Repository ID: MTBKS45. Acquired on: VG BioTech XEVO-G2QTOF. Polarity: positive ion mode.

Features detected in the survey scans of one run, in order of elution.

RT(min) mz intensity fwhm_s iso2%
11.15 174.128 6.1e2 2 -
11.15 680.444 2.6e2 1 -
11.16 723.462 4.6e2 1 -
11.16 400.310 3.1e2 2 -
11.16 182.191 5.5e2 3 -
11.16 444.335 3.3e2 1 -
11.16 707.493 2.9e2 1 -
11.16 171.148 6.5e2 3 -
11.16 723.476 3.4e2 2 -
11.16 679.438 6.2e2 4 -
11.16 271.191 5.3e2 3 -
11.16 659.513 4.4e2 1 -
11.16 465.383 4.1e2 0 -
11.16 112.086 3.3e2 1 -
11.16 354.282 3.2e2 2 -
11.17 615.490 5.5e2 1 -
11.17 271.187 5.0e2 2 -
11.17 355.286 4.4e2 1 -
11.17 391.287 4.0e2 0 -
11.17 531.390 3.0e2 1 -
11.17 487.369 4.3e2 1 -
11.17 592.390 3.7e2 3 -
11.17 158.099 2.9e2 1 -
11.17 171.146 3.7e2 1 -
11.18 571.460 4.9e2 1 -
11.18 102.091 2.7e2 1 -
11.18 794.235 3.2e2 1 -
11.18 644.266 3.0e2 1 -
11.18 378.332 2.8e2 2 -
11.18 1240.516 6.2e2 1 -
11.18 229.143 3.2e2 2 -
11.18 170.097 3.1e2 1 -
11.19 702.528 4.2e2 2 -
11.19 637.259 4.0e2 1 -
11.19 643.249 3.7e2 1 -
11.19 503.329 5.3e2 1 -
11.19 527.443 3.4e2 1 -
11.19 665.262 6.1e2 1 -
11.19 1244.571 4.0e2 1 -
11.19 654.257 3.0e2 1 -
11.19 636.413 2.6e2 2 -
11.19 669.254 6.3e2 1 -
11.19 1279.489 5.1e2 2 -
11.20 571.476 3.1e2 1 -
11.20 394.359 3.0e2 1 -
11.20 399.312 5.6e2 1 -
11.20 614.490 5.5e2 1 -
11.20 171.150 5.2e2 2 -
11.20 354.287 3.7e2 2 -
11.20 527.434 3.2e2 1 -
11.20 289.143 2.7e2 1 -
11.20 665.267 5.3e2 1 -
11.20 643.257 5.0e2 3 -
11.20 338.338 3.5e2 1 -
11.20 158.094 2.6e2 1 -
11.20 614.480 6.0e2 1 -
11.20 487.360 5.4e2 3 -
11.20 504.342 4.6e2 2 -
11.20 1279.512 4.3e2 1 -
11.20 1240.528 3.8e2 1 -
11.20 438.374 4.0e2 1 -
11.20 548.371 3.2e2 1 -
11.21 377.331 4.6e2 2 -
11.21 229.141 3.6e2 1 -
11.21 251.184 3.1e2 1 -
11.21 444.339 2.6e2 1 -
11.21 375.210 3.0e2 1 -
11.21 531.387 3.5e2 4 -
11.21 271.287 5.0e2 1 -
11.21 793.242 4.1e2 3 -
11.21 658.522 3.1e2 1 -
11.21 149.023 3.0e2 5 -
11.21 171.154 2.7e2 1 -
11.22 659.243 4.5e2 1 -
11.22 354.293 3.2e2 1 -
11.22 355.280 4.2e2 1 -
11.22 242.281 3.1e2 1 -
11.22 1241.516 3.0e2 2 -
11.22 170.094 3.5e2 1 -
11.23 723.456 4.0e2 2 -
11.23 172.134 3.0e2 2 -
11.23 249.205 2.9e2 2 -
11.23 794.243 2.7e2 2 -
11.25 182.189 4.2e2 3 -
11.25 592.397 3.4e2 2 -
11.25 391.282 3.2e2 4 -
11.25 215.122 2.9e2 3 -
11.25 173.077 2.7e2 2 -
11.25 112.087 4.6e2 2 -
11.25 460.304 3.0e2 2 -
11.25 158.096 4.2e2 4 -
11.25 289.140 3.0e2 3 -
11.25 245.115 4.3e2 3 -
11.25 359.237 2.7e2 3 -
11.26 614.484 3.7e2 1 -
11.26 287.164 4.8e2 3 -
11.26 570.450 2.7e2 1 -
11.26 287.160 4.7e2 2 -
11.26 359.240 3.0e2 2 -
11.27 547.368 6.0e2 2 -
11.27 631.235 4.6e2 1 -
11.27 354.286 3.6e2 3 -
11.27 104.107 2.9e2 1 -
11.27 215.127 4.7e2 3 -
11.27 659.228 3.6e2 0 -
11.27 614.488 2.9e2 1 -
11.27 527.443 4.0e2 1 -
11.27 591.259 3.8e2 2 -
11.28 637.267 2.9e2 1 -
11.28 482.406 5.6e2 3 -
11.28 538.168 5.0e2 3 -
11.28 591.389 4.9e2 1 -
11.28 115.086 2.9e2 2 -
11.28 547.352 5.6e2 2 -
11.28 171.149 5.4e2 3 -
11.28 429.241 3.0e2 0 -
11.28 249.207 2.8e2 3 -
11.28 289.145 5.2e2 1 -
11.28 102.090 2.7e2 1 -
11.28 538.160 4.1e2 1 -
11.29 679.441 6.1e2 3 -
11.29 526.428 5.2e2 2 -
11.29 570.457 4.6e2 1 -
11.29 235.183 3.1e2 1 -
11.29 636.415 2.8e2 1 -
11.29 594.276 5.8e2 0 -
11.29 560.092 2.7e2 3 -
11.29 635.417 5.4e2 2 -
11.29 158.097 2.9e2 1 -
11.29 371.260 5.1e2 2 -
11.29 229.141 5.0e2 1 -
11.29 283.283 3.0e2 1 -
11.30 130.158 3.5e2 1 -
11.30 438.384 3.4e2 1 -
11.30 338.341 3.1e2 5 -
11.30 723.477 3.0e2 2 -
11.30 390.281 2.9e2 1 -
11.30 355.281 4.5e2 1 -
11.30 232.014 3.0e2 2 -
11.30 104.106 2.7e2 1 -
11.30 289.140 4.1e2 2 -
11.30 355.291 2.8e2 1 -
11.30 570.448 2.8e2 1 -
11.31 537.171 4.0e2 1 -
11.31 429.242 3.0e2 1 -
11.31 526.434 4.2e2 4 -
11.31 270.280 2.6e2 1 -
11.31 171.148 3.3e2 1 -
11.31 635.401 3.2e2 1 -
11.31 399.314 4.4e2 1 -
11.31 536.173 3.4e2 1 -
11.32 371.251 5.0e2 2 -
11.32 399.305 4.4e2 1 -
11.32 723.467 4.1e2 2 -
11.32 621.265 2.8e2 1 -
11.32 171.156 2.7e2 1 -
11.32 271.275 3.3e2 1 -
11.32 679.461 2.9e2 1 -
11.32 271.281 3.6e2 2 -
11.32 548.364 3.1e2 3 -
11.32 170.097 4.6e2 3 -
11.32 658.513 2.7e2 1 -
11.33 217.108 4.6e2 3 -
11.33 249.206 3.0e2 2 -
11.33 636.412 2.8e2 2 -
11.33 273.174 3.2e2 1 -
11.33 391.285 3.3e2 1 -
11.33 482.403 3.1e2 1 -
11.33 377.331 2.7e2 1 -
11.34 371.263 3.8e2 1 -
11.34 149.021 3.3e2 1 -
11.34 347.184 2.7e2 1 -
11.34 357.243 2.6e2 1 -
11.34 130.158 3.3e2 1 -
11.34 614.476 2.9e2 1 -
11.35 459.315 5.5e2 1 -
11.35 441.262 2.7e2 1 -
11.35 217.107 5.4e2 1 -
11.35 182.193 4.3e2 1 -
11.35 102.127 3.5e2 1 -
11.35 570.456 3.1e2 3 -
11.35 599.409 3.6e2 1 -
11.36 614.484 2.9e2 1 -
11.36 146.981 5.6e2 8 -
11.36 429.243 3.7e2 1 -
11.36 679.434 4.3e2 1 -
11.36 279.101 3.9e2 1 -
11.36 479.277 3.0e2 1 -
11.36 215.126 5.7e2 5 -
11.36 399.310 3.9e2 1 -
11.36 391.284 2.9e2 1 -
11.36 526.442 2.8e2 0 -
11.37 460.315 3.2e2 2 -
11.37 207.160 2.8e2 1 -
11.37 443.339 3.2e2 1 -
11.37 104.106 3.2e2 2 -
11.37 173.078 2.8e2 0 -
11.37 174.125 3.9e2 1 -
11.37 249.211 2.9e2 1 -
11.37 279.095 6.4e2 1 -
